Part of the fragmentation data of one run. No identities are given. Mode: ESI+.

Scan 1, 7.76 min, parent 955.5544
	437.0169  180
	479.0674  196
	481.0869  198
	494.1447  112
	494.9942  113
	496.1353  85
	497.0890  222
	499.1181  263
	540.1972  114
	541.0092  108
	811.3498  105
	821.4297  88
	870.5704  88
	888.2482  90
	891.2939  83
	906.3893  277
	907.4443  280
	909.1402  100
	918.5209  155
	920.6003  123
	924.5001  123
	925.4800  220
	926.4630  119
	935.4813  194
	936.4194  999
	937.1636  127
	937.4718  485
	938.4340  298

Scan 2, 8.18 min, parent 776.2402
	277.2408  116
	282.0784  126
	282.2727  258
	300.1115  79
	312.1474  110
	313.0767  382
	318.1816  999
	319.1541  214
	319.2673  84
	331.9905  96
	342.0217  100
	360.0756  190
	380.0843  121
	392.8031  135
	405.9592  108
	421.9929  197
	427.7110  133
	461.1505  74
	465.1779  184
	572.1151  75
	617.2097  102
	675.9319  79
	738.5185  115
	739.3043  93
	746.0558  75
	756.2744  120
	758.2117  87
	758.4294  101

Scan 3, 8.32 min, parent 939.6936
	437.0384  154
	465.0967  134
	477.9081  137
	479.0640  535
	480.0289  410
	480.1294  104
	481.0953  999
	482.0232  241
	483.0815  852
	484.1139  146
	496.9110  143
	497.2719  115
	604.7097  164
	849.3953  129
	867.3970  136
	890.5790  216
	891.4974  107
	892.5869  137
	903.5096  141
	904.3967  170
	905.5411  164
	907.4333  106
	920.3611  495
	921.5651  256
	922.3570  320
	922.5888  250
	923.5013  142
	925.9762  101

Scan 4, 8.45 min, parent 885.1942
	283.0179  44
	293.0154  35
	304.9012  45
	306.9955  42
	308.9820  34
	319.1052  57
	323.1060  97
	333.0557  59
	337.0510  58
	354.9803  40
	377.0939  96
	377.9560  33
	379.0498  112
	389.0303  65
	395.1005  39
	407.0864  966
	407.9999  89
	425.0854  999
	426.0846  111
	443.1894  52
	529.1467  33
	680.2413  37
	749.2404  46
	866.3785  50
	866.6845  37
	867.3239  55
	867.5894  40
	883.4983  40

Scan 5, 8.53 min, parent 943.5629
	405.1068  20
	463.0743  34
	481.0466  142
	482.1362  96
	483.1145  999
	484.1306  330
	485.2245  42
	556.8348  20
	838.3032  27
	893.4589  22
	924.1912  50
	924.4448  22

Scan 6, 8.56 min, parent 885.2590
	261.0220  300
	275.0842  396
	349.1157  451
	379.1525  391
	406.9360  495
	414.9629  760
	425.0810  463
	426.0443  473
	430.8667  333
	439.8032  298
	461.0222  297
	463.1407  959
	467.9294  427
	615.2111  392
	640.8967  420
	657.6794  379
	727.1789  462
	755.1152  347
	783.3762  489
	819.3970  313
	821.4436  595
	846.4606  566
	858.3970  396
	862.3740  612
	866.5715  634
	867.0561  604
	867.4401  999
	873.9880  325

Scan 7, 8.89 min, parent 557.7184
	181.0522  226
	264.9590  315
	285.1782  321
	291.0883  203
	309.0999  337
	318.9802  408
	364.0844  396
	366.0531  309
	383.0218  345
	383.2493  247
	391.1182  233
	401.0219  279
	407.1781  478
	420.0529  247
	424.0854  240
	429.1541  306
	430.2411  196
	431.0218  324
	438.0849  341
	441.1783  267
	479.1780  269
	488.1474  417
	503.3354  249
	504.3347  502
	521.2930  999
	539.2614  895
	540.1964  293
	540.4481  217

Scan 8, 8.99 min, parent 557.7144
	285.0526  128
	342.0545  253
	443.9883  45
	498.3660  47
	538.3031  612
	539.0660  999

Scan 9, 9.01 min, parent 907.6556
	311.0844  28
	344.8971  29
	398.8967  32
	463.0957  104
	464.1087  63
	465.0950  999
	466.1520  309
	480.0664  48
	481.1044  37
	594.0983  38
	611.1472  26
	611.4484  43
	639.2401  23
	767.3354  26
	796.3716  24
	806.4918  44
	844.3828  29
	860.5712  36
	860.9922  35
	861.9289  31
	881.8657  31
	888.0340  25
	888.3132  58
	888.7541  36
	889.5668  55
	890.1283  50
	890.3246  31
	891.2993  23

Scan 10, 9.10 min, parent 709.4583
	321.0922  302
	334.8967  415
	395.0651  274
	396.8967  233
	398.9915  258
	423.1782  271
	478.7126  601
	480.2711  304
	483.0847  148
	555.9589  222
	565.1395  265
	621.2603  220
	638.4594  246
	639.5223  147
	650.2402  271
	672.2093  165
	673.3226  213
	673.7118  191
	675.3654  211
	689.0533  113
	689.6714  171
	690.3083  449
	690.5741  259
	691.2455  267
	691.4903  999
	691.8122  391
	692.2580  329
	693.0865  542

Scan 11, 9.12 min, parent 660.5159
	232.9287  510
	248.0218  700
	319.0219  564
	329.9904  455
	393.0223  323
	418.1475  232
	439.7717  453
	449.0531  198
	458.2108  169
	473.0219  217
	498.1372  489
	503.0534  999
	505.0534  626
	513.2723  239
	529.2407  235
	547.2396  175
	558.1159  308
	563.0840  291
	574.1490  372
	578.0527  300
	585.1177  310
	594.3033  542
	614.2466  619
	641.3797  222
	642.2720  313
	643.1694  574
	643.3766  226
	644.3973  190

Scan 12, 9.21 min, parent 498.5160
	236.0131  100
	480.1816  999
	481.1896  327
	482.1331  44

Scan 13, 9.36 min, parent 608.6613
	478.1653  391
	479.2203  102
	480.2102  131
	496.1705  999
	497.1975  422
	498.2384  219
	591.2656  40

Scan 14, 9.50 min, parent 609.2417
	480.2322  190
	496.1855  125
	497.2003  57
	498.2262  999

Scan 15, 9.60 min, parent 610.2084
	236.0238  44
	480.2264  589
	481.2194  178
	496.2498  29
	498.2217  999
	499.1854  300

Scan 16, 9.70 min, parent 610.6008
	480.2220  381
	481.2435  117
	482.2182  21
	498.2461  999
	499.2200  304

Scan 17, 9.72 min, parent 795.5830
	347.1156  117
	369.1790  198
	405.0856  136
	406.0219  112
	466.0877  85
	479.0843  88
	480.9904  92
	613.2109  99
	647.9603  81
	681.2040  184
	686.3342  124
	707.3906  215
	720.3972  98
	735.4567  999
	736.5217  806
	748.3969  127
	757.5532  127
	758.3178  251
	758.9589  78
	759.2441  148
	760.3669  81
	763.3962  88
	764.4596  189
	775.9640  117
	776.2695  319
	776.4919  308
	777.4413  287
	778.2424  564

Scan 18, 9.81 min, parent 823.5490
	422.9321  314
	424.0019  132
	425.0222  161
	477.0878  195
	477.9303  133
	480.1020  113
	498.0854  126
	569.1259  560
	569.3392  135
	570.2140  470
	605.0543  123
	623.2173  999
	624.1458  369
	641.1483  175
	670.2406  108
	676.3040  113
	677.3735  247
	678.2670  170
	695.3406  485
	696.3289  114
	751.3276  421
	752.4088  124
	755.3077  117
	769.2900  939
	770.3354  263
	786.2982  135
	804.3246  114
	804.7135  119

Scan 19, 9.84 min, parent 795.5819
	252.8791  178
	317.0218  144
	405.0871  232
	450.3343  201
	469.9592  193
	482.0619  275
	482.8338  165
	496.8973  165
	523.1368  139
	537.0236  191
	539.1469  190
	575.1934  261
	595.1786  180
	664.2411  299
	675.3655  185
	678.2098  247
	748.2995  165
	758.2168  278
	758.7405  193
	759.6174  373
	760.4479  136
	764.4168  398
	775.4608  214
	776.4307  999
	777.4852  598
	778.1902  220
	780.4901  151
	793.5732  186

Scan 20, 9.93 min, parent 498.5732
	236.0339  139
	236.9539  25
	480.2047  999
	481.1870  258
	482.2025  358

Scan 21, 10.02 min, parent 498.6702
	235.9942  238
	480.1669  999
	481.1450  202
	482.1569  450
	482.5390  28

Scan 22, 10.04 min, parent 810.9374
	236.0018  60
	236.8969  27
	369.0437  22
	480.2172  999
	481.1667  404
	482.2753  65
	498.2124  903
	499.2477  236
	500.1185  65
	685.4905  23
	744.3996  27
	774.6101  21
	791.4122  65
	793.2861  57
	794.3744  48
	794.5569  28

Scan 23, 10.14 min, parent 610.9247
	235.9966  47
	480.2116  201
	481.2216  74
	482.2104  999
	497.1709  24
	498.1828  557
	499.2379  186
	500.2310  998

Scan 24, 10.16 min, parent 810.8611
	236.0201  39
	236.9906  21
	260.0539  21
	424.9577  29
	428.8969  21
	436.1936  32
	480.1838  999
	481.1844  338
	482.1574  64
	495.9292  20
	498.2271  878
	499.1861  415
	500.2175  23
	515.9932  27
	626.0844  25
	726.9360  34
	756.4908  23
	757.4595  26
	764.2469  34
	766.4905  29
	773.3035  22
	791.4142  41
	792.5081  33
	793.3920  78

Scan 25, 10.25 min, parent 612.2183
	236.0297  33
	482.2940  598
	483.2291  201
	498.3559  88
	499.3651  31
	500.2384  999
	501.2359  310

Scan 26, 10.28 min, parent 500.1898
	143.9706  28
	235.9790  125
	236.8587  24
	480.1231  45
	481.2204  20
	482.2126  999
	483.2642  372

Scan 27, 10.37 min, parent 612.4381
	482.1909  346
	483.2284  128
	498.2764  87
	499.2782  30
	500.2540  999
	501.2185  307

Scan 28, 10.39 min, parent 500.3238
	234.0531  21
	236.0033  172
	480.2458  44
	481.1243  26
	482.2178  999
	483.2428  329
	484.2723  38

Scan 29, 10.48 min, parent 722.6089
	480.1594  274
	481.1909  62
	482.1688  22
	497.3223  22
	498.2278  999
	499.1892  314
	609.3529  36
	610.3373  285
	611.2970  92
	612.3968  23
	688.4591  21
	703.3572  26

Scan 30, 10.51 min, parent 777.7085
	316.0532  174
	334.0550  224
	378.8970  155
	410.8965  275
	416.3213  158
	462.9283  142
	465.0984  210
	467.1780  165
	480.3982  167
	536.1465  181
	621.4281  270
	636.1467  192
	692.5214  153
	694.2277  232
	725.6152  176
	732.3217  205
	740.5511  310
	741.3665  208
	743.5238  217
	746.3033  174
	747.3562  353
	748.1790  156
	758.5366  999
	759.5293  982
	760.2097  175
	760.5189  432
	761.3633  262
	761.5874  178

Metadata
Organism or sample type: Fungi
Mass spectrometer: amaZon X
Preparation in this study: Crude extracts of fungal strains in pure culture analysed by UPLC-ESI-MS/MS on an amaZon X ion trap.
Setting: root endosphere isolate
Method: UPLC-ESI-MS/MS, amaZon X
Material: crude extract of pure fungal culture
Dataset: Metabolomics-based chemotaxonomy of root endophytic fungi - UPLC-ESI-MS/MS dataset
